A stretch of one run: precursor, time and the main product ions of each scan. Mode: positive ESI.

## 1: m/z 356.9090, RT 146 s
90.9766:100 220.9342:66 288.9217:24 103.0388:9 325.3556:8 319.2228:7 261.8021:7 67.9051:7 76.0197:6 175.8311:6 57.8953:6

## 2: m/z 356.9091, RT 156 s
90.9766:100 220.9344:62 288.9216:23 61.9157:5 350.7457:5 210.1955:5 78.8915:5 105.0621:5 121.9513:5 92.9101:4 55.9544:4

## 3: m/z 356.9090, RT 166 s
90.9766:100 220.9343:57 288.9217:28 299.8056:6 289.9232:6 338.8705:5 193.1414:5 288.9941:5 90.0054:5

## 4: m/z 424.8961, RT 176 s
90.9765:100 220.9342:69 288.9216:34 87.9283:8 93.8894:7 111.9430:7 207.8413:7 103.0454:7 172.0334:7 169.8898:7 143.9526:7 193.1289:6

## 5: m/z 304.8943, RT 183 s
90.9766:100 107.9667:10 91.8918:10 80.9479:9 260.8417:7 193.0307:7 163.9154:7 174.0896:6 149.1388:5 110.9259:5

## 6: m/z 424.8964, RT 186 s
90.9766:100 220.9344:50 288.9210:32 269.1520:6 158.9643:6 374.8272:6 391.9582:5 63.9444:5 93.9515:4 82.9142:4

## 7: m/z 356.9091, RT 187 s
90.9765:100 220.9342:64 288.9216:22 137.0009:4 295.1932:4 203.9881:4 148.9741:3 71.9451:3

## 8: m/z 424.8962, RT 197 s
90.9765:100 220.9343:62 288.9215:40 156.0729:6 110.0118:5 288.2983:5 210.0829:5 69.0071:5 122.9298:5 92.1045:4 133.0078:4 95.9131:4 53.9101:3

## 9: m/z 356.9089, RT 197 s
90.9765:100 220.9342:78 288.9218:20 193.8838:4 195.1076:4 278.7670:4 126.9231:4 184.7774:3 125.0636:3

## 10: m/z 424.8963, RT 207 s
90.9766:100 220.9341:60 288.9211:31 91.8914:12 381.7966:5 363.1781:5 289.3546:5 85.0627:5 309.0891:5 378.6774:5 248.9453:4 131.9771:4 66.9204:4

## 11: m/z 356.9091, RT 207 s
90.9765:100 220.9342:60 288.9210:26 91.8907:3

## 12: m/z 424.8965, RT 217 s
90.9765:100 220.9343:52 288.9212:36 172.9369:5 169.0843:4 392.7061:4 146.9960:4 64.0045:3

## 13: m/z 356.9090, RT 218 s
90.9765:100 220.9343:71 288.9216:30 91.8916:4 334.3629:3 310.9593:3 185.1146:3

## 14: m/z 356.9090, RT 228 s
90.9766:100 220.9343:62 288.9213:24 299.0439:3

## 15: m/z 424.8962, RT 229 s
90.9765:100 220.9342:69 288.9217:26 59.0495:5 168.2035:5 66.9679:4 67.0409:3

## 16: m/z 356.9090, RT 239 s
90.9766:100 220.9343:63 288.9215:23 91.8918:4

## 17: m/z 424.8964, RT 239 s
90.9765:100 220.9343:56 288.9216:32 387.2707:4 352.2309:4 415.2920:4 362.1511:4 285.7533:4 333.2757:3 182.9191:3

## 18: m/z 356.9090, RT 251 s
90.9766:100 220.9344:54 288.9218:24 91.8909:3

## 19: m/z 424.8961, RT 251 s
90.9766:100 220.9343:53 288.9214:25 217.7966:4 151.8602:4 60.9438:4 80.9256:4 237.7616:4 255.1326:4 117.1411:4

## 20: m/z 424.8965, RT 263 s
90.9766:100 220.9345:44 288.9219:32 91.8898:9 80.9479:5 229.0815:4 185.9514:4 91.9886:4 146.1543:4

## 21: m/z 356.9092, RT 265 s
90.9766:100 220.9344:63 288.9220:26 282.9025:4 323.0613:4 303.9267:4 175.8581:4 170.9951:4 295.7425:3 301.7248:3 339.2545:3 81.9200:3 54.0435:3 233.2152:3

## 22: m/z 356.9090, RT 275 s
90.9765:100 220.9344:70 288.9216:29 80.9479:4 308.9423:3 122.8393:3 126.8455:3

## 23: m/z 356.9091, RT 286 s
90.9766:100 220.9344:52 288.9211:22 173.9643:4 149.9558:3 153.8306:3

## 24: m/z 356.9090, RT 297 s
90.9766:100 220.9344:54 288.9214:25 188.9215:4 352.8298:3 256.2139:3 228.1302:3

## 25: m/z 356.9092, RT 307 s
90.9766:100 220.9344:50 288.9212:21 75.0676:3 243.7669:3

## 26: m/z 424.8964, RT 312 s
90.9766:100 220.9344:54 288.9214:33 89.0598:7 222.8020:5 55.9522:4 336.8965:4

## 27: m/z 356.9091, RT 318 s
90.9765:100 220.9344:60 288.9212:22 329.2851:4 316.6576:4 305.9689:4 341.7491:4 205.2333:4 89.0596:4 232.9289:4 236.9896:3 84.9780:3

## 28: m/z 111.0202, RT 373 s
88.0042:100 87.0040:72 89.0019:42 77.9989:36 97.0095:19 78.9990:12 98.0071:8 58.0655:7 70.0653:4 96.0092:4 72.9373:3 79.9967:3

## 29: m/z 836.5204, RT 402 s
184.0733:100 86.0964:28 146.9817:18 167.9798:15 91.8909:13 124.9377:7 185.0769:6 95.0855:4 57.0703:4 207.9982:4 337.2732:4 81.0699:4 120.9659:4 200.2366:4 721.4087:4 296.2602:3 427.8352:3 708.8331:3 262.9467:3 146.9769:3 153.1293:3 569.3478:3 128.0985:3 584.1841:3

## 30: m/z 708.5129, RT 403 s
184.0735:100 185.0767:16 86.0964:13 111.1373:8 436.2496:8 385.6541:7 127.8640:7 95.0318:6 92.0053:6 64.9503:6

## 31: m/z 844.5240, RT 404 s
86.0964:100 162.9555:45 71.0733:11 146.9819:10 775.6553:8 184.0736:7 282.2788:6 142.8988:5 653.8146:5 235.1118:5 316.1519:5 308.3234:5 193.0614:5 265.2533:5 174.8795:5 283.8745:4

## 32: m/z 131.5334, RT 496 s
88.0042:100 89.0019:43 115.9641:28 97.0095:19 117.9595:11 78.9990:11 98.0072:7 62.9293:6 121.9662:5 79.9967:4 116.9718:3

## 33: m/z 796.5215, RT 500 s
184.0734:100 86.0964:38 162.9555:12 91.8912:6 125.0000:6 318.9755:6 726.4272:6 240.9174:5 120.9661:5 271.9834:5 255.7426:5 139.9815:5 138.0982:5 60.0811:4 89.0907:4 117.9416:4 57.9909:4 57.0703:4

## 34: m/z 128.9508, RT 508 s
87.0040:100 113.9637:81 77.9988:67 86.0064:6 111.9683:6 77.0012:5

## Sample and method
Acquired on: Q Exactive
Run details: run type: blank
Title: Mice GI lumen contents
Repository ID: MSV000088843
